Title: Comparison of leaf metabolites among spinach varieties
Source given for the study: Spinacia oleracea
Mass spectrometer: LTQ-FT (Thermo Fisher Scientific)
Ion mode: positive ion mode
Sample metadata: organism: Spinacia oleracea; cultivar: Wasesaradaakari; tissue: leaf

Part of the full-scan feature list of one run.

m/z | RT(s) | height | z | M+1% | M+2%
651.251 | 880 | 4.0e4 | - | - | -
651.652 | 880 | 3.2e4 | - | - | -
651.050 | 880 | 1.6e4 | - | - | -
384.114 | 883 | 3.6e4 | - | - | -
377.041 | 883 | 2.9e4 | - | - | -
359.752 | 883 | 6.6e3 | - | - | -
266.232 | 885 | 4.0e4 | - | - | -
379.038 | 885 | 2.4e4 | - | - | -
611.286 | 885 | 2.1e4 | - | - | -
717.618 | 885 | 1.5e4 | - | - | -
142.097 | 890 | 9.5e3 | - | - | -
269.813 | 890 | 8.0e3 | - | - | -
220.118 | 892 | 9.5e3 | - | - | -
1103.698 | 892 | 4.2e3 | - | - | -
198.185 | 894 | 1.3e4 | - | - | -
612.207 | 894 | 1.1e4 | - | - | -
207.159 | 894 | 6.2e3 | - | - | -
173.128 | 894 | 5.9e3 | - | - | -
637.044 | 896 | 4.5e4 | - | - | -
236.184 | 896 | 2.7e4 | - | - | -
637.244 | 896 | 2.4e4 | - | - | -
637.444 | 896 | 2.0e4 | - | - | -
810.378 | 896 | 1.8e4 | - | - | -
810.398 | 896 | 1.8e4 | - | - | -
609.262 | 896 | 1.3e4 | - | - | -
294.263 | 896 | 1.1e4 | - | - | -
267.097 | 896 | 7.7e3 | - | - | -
1140.653 | 896 | 7.0e3 | - | - | -
377.034 | 896 | 4.7e3 | - | - | -
313.137 | 900 | 9.7e3 | - | - | -
143.118 | 900 | 7.4e3 | - | - | -
746.234 | 903 | 1.8e4 | - | - | -
729.208 | 903 | 1.0e4 | - | - | -
252.217 | 903 | 5.4e3 | - | - | -
541.281 | 905 | 1.1e4 | - | - | -
610.259 | 905 | 2.9e3 | - | - | -
377.041 | 906 | 3.4e4 | - | - | -
294.264 | 906 | 9.1e3 | - | - | -
188.019 | 908 | 7.6e3 | - | - | -
539.607 | 908 | 7.5e3 | - | - | -
